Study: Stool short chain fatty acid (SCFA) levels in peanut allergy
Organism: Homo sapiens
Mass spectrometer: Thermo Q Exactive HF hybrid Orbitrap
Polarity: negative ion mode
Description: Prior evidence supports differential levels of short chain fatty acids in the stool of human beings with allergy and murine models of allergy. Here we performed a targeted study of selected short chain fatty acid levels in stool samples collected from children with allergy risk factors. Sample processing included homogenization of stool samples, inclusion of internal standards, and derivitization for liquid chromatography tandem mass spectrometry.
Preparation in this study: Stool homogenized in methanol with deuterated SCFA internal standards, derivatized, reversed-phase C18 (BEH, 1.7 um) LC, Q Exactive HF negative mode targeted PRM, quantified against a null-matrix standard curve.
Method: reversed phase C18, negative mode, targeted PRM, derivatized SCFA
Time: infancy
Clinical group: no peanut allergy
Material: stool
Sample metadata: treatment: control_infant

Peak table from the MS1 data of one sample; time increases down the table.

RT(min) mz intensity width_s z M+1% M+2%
8.19 306.1213 1.6e4 4 - - -
8.19 344.9795 1.5e4 3 - - -
8.20 486.1780 2.6e4 3 - - -
8.20 174.9140 2.5e4 7 - - -
8.20 316.1426 2.2e4 4 - - -
8.20 445.1851 2.0e4 2 - - -
8.20 157.0864 1.6e4 2 - - -
8.21 233.9468 1.8e4 52 - - -
8.22 407.2811 2.4e4 2 - - -
8.22 302.8995 1.8e4 2 - - -
8.22 182.8961 1.7e4 63 - - -
8.22 235.9894 1.4e4 2 - - -
8.22 180.9293 1.4e4 3 - - -
8.22 254.9173 1.9e4 22 - - -
8.22 164.0459 1.6e4 3 - - -
8.22 173.0814 1.1e4 33 - - -
8.23 253.9553 1.9e4 59 - - -
8.23 309.8569 8.5e3 27 - - -
8.23 173.1179 8.4e3 2 - - -
8.23 494.1207 1.5e4 2 - - -
8.23 405.8771 1.4e4 4 - - -
8.23 401.9263 1.1e4 1 - - -
8.23 194.0567 1.1e4 43 - - -
8.23 475.2686 8.1e3 1 - - -
8.23 187.9341 6.5e3 23 - - -
8.23 297.9013 2.7e4 68 - - -
8.23 187.0972 2.0e4 66 - - -
8.23 169.0500 7.4e3 9 - - -
8.24 436.8780 1.2e4 60 - - -
8.24 248.9189 1.1e4 56 - - -
8.24 346.9539 1.0e4 2 - - -
8.24 179.0345 7.1e3 5 - - -
8.24 250.8877 5.9e3 26 - - -
8.24 292.9872 1.1e4 59 - - -
8.24 318.9796 9.8e3 2 - - -
8.24 237.9247 9.3e3 59 - - -
8.24 495.8468 8.0e3 28 - - -
8.24 411.8555 5.8e3 19 - - -
8.24 414.8907 5.6e3 3 - - -
8.25 215.0098 2.5e4 3 - - -
8.25 191.9314 2.1e4 62 - - -
8.25 235.9901 1.7e4 5 - - -
8.25 162.0190 1.3e4 3 - - -
8.25 181.0155 1.1e4 6 - - -
8.25 356.8312 1.1e4 47 - - -
8.25 399.9205 1.1e4 59 - - -
8.25 156.9869 9.6e3 28 - - -
8.25 180.9308 5.8e3 2 - - -
8.25 442.8948 1.1e4 60 - - -
8.25 228.9941 1.1e4 26 - - -
8.25 241.8922 9.4e3 53 - - -
8.25 197.9228 7.2e3 9 - - -
8.25 475.8605 6.0e3 35 - - -
8.25 243.0104 5.0e3 5 - - -
8.26 443.8662 2.1e4 61 - - -
8.26 430.8625 8.5e3 31 - - -
8.26 489.8305 5.8e3 34 - - -
8.26 247.9239 2.0e4 59 - - -
8.26 171.0195 6.3e3 3 - - -
8.26 207.9839 6.1e3 5 - - -
8.26 225.9156 5.8e3 20 - - -
8.26 318.9527 5.5e3 3 - - -
8.26 321.1924 4.8e3 2 - - -
8.27 282.9501 1.1e4 49 - - -
8.27 261.8927 1.0e4 25 - - -
8.27 321.9430 7.2e3 57 - - -
8.27 309.8801 5.8e3 2 - - -
8.27 291.8842 2.1e4 62 - - -
8.27 290.9496 6.7e3 14 - - -
8.27 210.9301 5.9e3 2 - - -
8.27 272.9446 5.9e3 12 - - -
8.27 301.9347 6.9e3 58 - - -
8.27 168.9053 5.2e3 2 - - -
8.27 259.9165 5.2e3 2 - - -
8.28 339.9107 7.1e3 6 - - -
8.28 305.8611 6.4e3 12 - - -
8.29 184.9183 2.5e4 60 - - -
8.29 317.9517 1.4e4 61 - - -
8.29 201.1130 1.1e4 14 - - -
8.29 249.9194 7.8e3 58 - - -
8.29 352.9199 6.6e3 22 - - -
8.29 489.8719 6.3e3 35 - - -
8.29 192.9707 6.0e3 14 - - -
8.29 159.8932 5.1e3 5 - - -
8.29 375.8785 2.0e4 60 - - -
8.29 438.8746 6.2e3 39 - - -
8.29 323.9387 5.5e3 12 - - -
8.29 156.8945 5.3e3 10 - - -
8.29 289.8907 5.1e3 4 - - -
8.30 293.8853 1.7e4 60 - - -
8.30 209.8336 7.8e3 7 - - -
8.30 168.9054 5.9e3 6 - - -
8.30 226.9275 1.1e4 12 - - -
8.30 221.9028 1.0e4 60 - - -
8.30 294.8855 8.7e3 57 - - -
8.30 224.9134 7.6e3 34 - - -
8.30 325.0949 6.4e3 3 - - -
8.30 391.8887 5.3e3 14 - - -
8.30 276.9223 5.3e3 3 - - -
8.30 254.9418 5.3e3 6 - - -
8.31 252.9969 1.5e4 59 - - -
8.31 229.8743 9.6e3 47 - - -
8.31 309.8705 9.4e3 32 - - -
8.31 415.8673 6.6e3 19 - - -
8.31 299.0269 6.5e3 2 - - -
8.31 267.8871 6.2e3 28 - - -
8.31 296.8908 5.3e3 7 - - -
8.31 362.9415 5.2e3 5 - - -
8.31 189.0165 5.1e3 2 - - -
8.31 359.8717 2.1e4 61 - - -
8.31 228.1605 2.0e4 5 - - -
8.31 176.8167 2.0e4 61 - - -
8.31 241.8826 1.5e4 59 - - -
8.31 244.9397 7.7e3 19 - - -
8.31 165.0187 5.9e3 9 - - -
8.31 226.9007 5.4e3 7 - - -
8.31 280.0943 1.6e4 4 - - -
8.31 228.9635 6.3e3 8 - - -
8.31 248.0679 6.0e3 4 - - -
8.31 354.8963 4.9e3 14 - - -
8.32 385.9766 1.6e4 4 - - -
8.32 180.8120 7.7e3 21 - - -
8.32 300.9196 5.8e3 15 - - -
8.32 213.0151 6.3e3 3 - - -
8.32 277.9370 5.8e3 2 - - -
8.33 209.9351 1.4e4 62 - - -
8.33 342.8254 6.0e3 11 - - -
8.33 307.1417 5.0e3 3 - - -
8.33 339.9120 7.5e3 6 - - -
8.33 155.8734 6.5e3 59 - - -
8.33 308.9076 4.9e3 7 - - -
8.34 225.1678 9.0e3 5 - - -
8.34 180.8130 7.5e3 8 - - -
8.34 376.9044 6.4e3 29 - - -
8.34 310.8582 4.9e3 22 - - -
8.35 215.0097 2.2e4 2 - - -
8.35 305.9180 1.5e4 61 - - -
8.35 316.8749 1.1e4 21 - - -
8.35 322.9048 6.4e3 7 - - -
8.35 226.8711 6.1e3 3 - - -
8.35 301.0310 5.8e3 5 - - -
8.35 177.9517 4.9e3 11 - - -
8.35 160.9616 4.8e3 7 - - -
8.36 174.9973 2.1e4 4 - - -
8.36 286.9086 1.3e4 60 - - -
8.36 343.8941 7.5e3 42 - - -
8.36 352.8727 6.8e3 56 - - -
8.36 226.9180 1.7e4 60 - - -
8.36 235.9908 1.4e4 5 - - -
8.36 207.9844 5.7e3 5 - - -
8.37 174.9958 2.0e4 3 - - -
8.37 248.8872 1.9e4 60 - - -
8.37 181.0150 9.6e3 3 - - -
8.37 308.8989 5.4e3 10 - - -
8.37 219.8626 5.3e3 10 - - -
8.37 392.8470 5.0e3 29 - - -
8.38 295.9058 6.6e3 14 - - -
8.38 278.9715 5.5e3 7 - - -
8.38 375.8441 1.7e4 61 - - -
8.39 379.1942 6.5e3 2 - - -
8.39 315.1918 5.6e3 2 - - -
8.40 259.1555 5.6e3 5 - - -
8.41 171.0194 5.6e3 9 - - -
8.42 339.9121 8.2e3 4 - - -
8.42 316.8878 6.5e3 30 - - -
8.42 207.9840 6.3e3 6 - - -
8.42 237.8976 5.2e3 7 - - -
8.42 235.9903 1.6e4 6 - - -
8.42 197.8895 6.4e3 56 - - -
8.42 309.8800 5.0e3 13 - - -
8.43 174.9965 2.1e4 6 - - -
8.43 181.0158 1.0e4 6 - - -
8.43 485.1049 6.3e3 2 - - -
8.43 480.1129 5.8e3 2 - - -
8.43 243.0107 5.6e3 11 - - -
8.43 196.0248 5.1e3 5 - - -
8.43 420.8420 2.8e4 60 1 19 -
8.43 185.0814 1.2e4 24 - - -
8.43 234.1582 6.4e3 7 - - -
8.43 411.8819 6.0e3 10 - - -
8.43 323.9097 5.6e3 4 - - -
8.43 190.8880 5.1e3 19 - - -
8.43 233.9105 4.9e3 7 - - -
8.44 339.9120 7.6e3 2 - - -
8.45 157.0863 8.5e3 59 - - -
8.45 172.9820 8.4e3 59 - - -
8.45 210.8838 5.8e3 11 - - -
8.45 181.9314 1.7e4 61 - - -
8.45 362.9414 5.6e3 8 - - -
8.46 424.8190 9.2e3 51 - - -
8.46 324.8827 6.2e3 43 - - -
8.46 306.0737 6.8e3 3 - - -
8.46 339.9112 6.7e3 2 - - -
8.47 284.9324 5.6e3 20 - - -
8.47 163.0393 5.0e3 2 - - -
8.47 234.0522 6.6e3 3 - - -
8.47 229.0718 5.5e3 14 - - -
8.48 332.9226 8.1e3 31 - - -
8.48 174.9141 2.1e4 6 - - -
8.48 463.8967 5.8e3 54 - - -
8.49 277.9146 1.7e4 60 - - -
8.49 222.8858 5.5e3 4 - - -
8.50 339.9118 9.8e3 2 - - -
8.50 248.9001 1.2e4 21 - - -
8.50 283.9473 6.1e3 25 - - -
8.50 363.8893 5.1e3 3 - - -
8.51 168.9055 7.1e3 11 - - -
8.51 284.9547 5.5e3 5 - - -
8.51 226.8998 4.9e3 10 - - -
8.51 187.8732 6.7e3 57 - - -
8.52 298.8748 5.1e3 9 - - -
8.52 325.9016 1.4e4 59 - - -
8.52 196.9466 8.9e3 59 - - -
8.52 230.7664 8.7e3 14 - - -
8.52 294.1101 7.8e3 3 - - -
8.52 307.1417 5.9e3 3 - - -
8.52 469.9137 5.3e3 11 - - -
8.52 161.8843 5.2e3 3 - - -
8.52 239.0149 4.9e3 6 - - -
8.53 273.9237 8.4e3 24 - - -
8.53 210.9299 5.4e3 8 - - -
8.53 179.0344 4.9e3 19 - - -
8.53 243.0110 5.2e3 6 - - -
8.53 190.9748 4.9e3 14 - - -
8.54 174.9965 2.2e4 5 - - -
8.54 361.8729 2.0e4 62 - - -
8.54 235.9904 1.5e4 4 - - -
8.54 181.0158 1.1e4 5 - - -
8.54 252.9037 5.1e3 32 - - -
8.54 482.8125 5.1e3 5 - - -
8.54 290.9495 5.0e3 6 - - -
8.54 226.8710 4.9e3 4 - - -
8.55 240.9289 2.3e4 61 - - -
8.55 363.8892 5.8e3 10 - - -
8.55 189.8577 5.3e3 21 - - -
8.55 223.9021 1.1e4 23 - - -
8.55 324.8593 8.7e3 38 - - -
8.55 362.1364 8.3e3 3 - - -
8.55 181.9264 7.9e3 18 - - -
8.55 423.8435 5.7e3 6 - - -
8.55 418.8466 5.2e3 4 - - -
8.56 262.9121 2.0e4 60 - - -
8.56 265.8903 1.7e4 59 - - -
8.56 213.1131 7.5e3 9 - - -
8.56 339.9118 7.4e3 4 - - -
8.56 257.8194 6.6e3 17 - - -
8.56 194.9664 6.2e3 56 - - -
8.56 165.9311 5.8e3 3 - - -
8.56 290.9716 5.2e3 19 - - -
8.56 355.8559 6.8e3 58 - - -
8.57 345.8647 5.3e3 18 - - -
8.57 235.8619 1.5e4 7 - - -
8.57 339.9109 6.8e3 4 - - -
8.57 234.7616 6.7e3 20 - - -
8.57 171.0194 6.1e3 2 - - -
8.57 354.8970 4.8e3 5 - - -
8.58 160.8413 2.7e4 57 - - -
8.58 263.8897 7.6e3 58 - - -
8.58 154.9275 5.7e3 34 - - -
8.58 226.9002 5.2e3 6 - - -
8.59 194.9883 8.8e3 46 - - -
8.59 314.9245 8.3e3 58 - - -
8.59 242.8760 5.6e3 22 - - -
8.59 181.0167 8.0e3 2 - - -
8.59 199.0972 6.4e3 21 - - -
8.59 189.0165 5.6e3 47 - - -
8.60 180.8123 7.7e3 5 - - -
8.60 410.8131 4.9e3 3 - - -
8.60 170.8703 2.4e4 57 - - -
8.60 226.9696 5.9e3 21 - - -
8.60 167.0707 5.7e3 14 - - -
8.60 288.9150 5.1e3 5 - - -
8.60 165.9312 4.9e3 3 - - -
8.60 318.9527 4.8e3 2 - - -
8.61 170.8327 6.1e3 38 - - -
8.61 183.9127 5.1e3 9 - - -
8.61 411.8554 4.8e3 3 - - -
8.62 488.8295 1.4e4 60 - - -
8.62 168.9233 2.8e4 60 - - -
8.62 366.8880 6.5e3 53 - - -
8.62 289.8906 5.4e3 7 - - -
8.63 172.8674 1.5e4 58 - - -
8.63 222.0520 1.4e4 3 - - -
8.63 294.9857 9.1e3 25 - - -
8.63 327.9744 8.8e3 25 - - -
8.63 152.9247 5.1e3 14 - - -
8.63 174.9967 2.2e4 8 - - -
8.63 235.9904 1.7e4 10 - - -
8.63 230.8871 1.7e4 62 - - -
8.63 181.0157 1.1e4 9 - - -
8.63 411.8943 1.0e4 44 - - -
8.63 207.9841 6.0e3 16 - - -
8.63 249.9051 5.2e3 4 - - -
8.63 265.8513 1.2e4 58 - - -
8.63 426.1967 5.1e3 2 - - -
8.64 243.0108 5.8e3 11 - - -
8.64 301.9187 2.4e4 60 - - -
8.64 215.0097 2.0e4 2 - - -
8.64 380.2378 1.9e4 13 - - -
8.64 271.9249 9.2e3 18 - - -
8.64 421.8432 5.4e3 5 - - -
8.64 227.9667 5.0e3 23 - - -
8.65 339.9118 7.1e3 6 - - -
8.65 309.8801 5.2e3 8 - - -
8.65 450.1024 1.7e4 3 - - -
8.65 168.9055 7.3e3 8 - - -
8.65 227.9243 6.0e3 56 - - -
8.66 235.8607 1.4e4 5 - - -
8.66 423.0835 1.3e4 3 - - -
8.66 190.8880 5.3e3 8 - - -
8.67 373.1564 8.4e3 3 - - -
8.67 165.9313 6.4e3 15 - - -
8.67 425.0808 5.1e3 1 - - -
8.67 290.9496 6.3e3 18 - - -
8.67 192.9707 5.0e3 10 - - -
8.67 199.9394 4.9e3 5 - - -
8.68 241.1326 9.4e3 3 - - -
8.68 162.8928 8.3e3 17 - - -
8.68 209.9188 5.1e3 2 - - -
8.68 308.9075 5.0e3 10 - - -
8.69 294.9858 1.1e4 10 - - -
8.69 174.9137 1.9e4 5 - - -
8.70 417.1173 1.7e4 4 - - -
8.70 255.8224 7.4e3 58 - - -
8.70 239.0149 5.3e3 32 - - -
8.71 447.2221 1.6e4 12 - - -
8.71 339.9116 8.5e3 5 - - -
8.71 416.8475 5.9e3 40 - - -
8.71 354.8963 4.9e3 6 - - -
8.72 198.0929 2.0e4 3 - - -
8.72 235.9917 1.3e4 2 - - -
8.72 266.9103 5.6e3 20 - - -
8.72 360.9749 5.1e3 23 - - -
8.72 421.8431 4.9e3 10 - - -
8.72 174.9963 1.9e4 3 - - -
8.73 168.0020 2.1e4 56 - - -
8.73 286.9702 1.3e4 60 - - -
8.73 276.9225 5.5e3 39 - - -
8.73 231.9556 5.3e3 11 - - -
8.73 180.8123 6.7e3 10 - - -
8.73 250.8877 5.9e3 31 - - -
8.73 162.9819 5.5e3 12 - - -
8.73 410.8132 5.0e3 8 - - -
8.74 420.8603 5.2e3 3 - - -
8.75 235.8618 1.6e4 3 - - -
8.75 267.8483 8.6e3 57 - - -
8.75 174.9143 2.2e4 3 - - -
8.75 180.9291 1.1e4 9 - - -
8.75 225.9156 6.1e3 19 - - -
8.75 242.8762 5.6e3 21 - - -
8.76 208.0726 6.9e3 16 - - -
8.76 414.1574 6.1e3 2 - - -
8.76 356.9414 5.4e3 7 - - -
8.76 182.9455 6.1e3 5 - - -
8.77 211.0974 9.4e3 25 - - -
8.77 219.8625 6.9e3 39 - - -
8.77 210.9272 4.8e3 6 - - -
8.77 339.9115 7.1e3 4 - - -
8.77 469.2816 6.9e3 2 - - -
8.77 165.0187 6.4e3 21 - - -
8.77 236.0678 5.8e3 2 - - -
8.77 156.8947 4.8e3 2 - - -
8.78 243.0109 5.7e3 11 - - -
8.78 168.9055 7.3e3 2 - - -
8.78 190.9750 4.8e3 2 - - -
8.79 174.9969 2.3e4 3 - - -
8.79 207.8365 2.2e4 59 - - -
8.79 235.9908 1.6e4 3 - - -
8.79 181.0161 1.1e4 3 - - -
8.79 207.9844 5.9e3 2 - - -
8.79 305.8612 5.4e3 12 - - -
8.79 300.9197 5.3e3 18 - - -
8.79 171.0195 4.8e3 14 - - -
8.79 437.8490 1.2e4 59 - - -
8.79 250.9650 1.0e4 49 - - -
8.79 351.9013 7.3e3 46 - - -
8.79 168.9054 6.6e3 5 - - -
8.79 363.8893 5.5e3 11 - - -
8.79 323.9387 5.5e3 5 - - -
8.79 227.9668 4.8e3 9 - - -
8.80 328.9041 2.3e4 63 - - -
8.80 427.1804 5.0e3 1 - - -
8.80 174.9149 2.0e4 3 - - -
8.80 339.9123 8.3e3 2 - - -
8.80 196.9215 7.4e3 57 - - -
8.81 363.8701 6.9e3 49 - - -
8.81 321.1924 5.1e3 6 - - -
8.81 188.9072 4.9e3 5 - - -
8.81 362.9415 4.9e3 2 - - -
8.82 354.8961 6.1e3 2 - - -
8.82 295.9387 6.0e3 3 - - -
8.82 156.8946 5.3e3 8 - - -
8.82 267.8734 1.7e4 3 - - -
8.82 361.7768 9.0e3 4 - - -
8.82 339.9120 8.9e3 3 - - -
8.82 180.8125 6.2e3 8 - - -
8.82 199.0021 5.3e3 10 - - -
8.82 174.9965 2.1e4 5 - - -
8.82 356.1120 1.7e4 2 - - -
8.82 419.1079 9.5e3 2 - - -
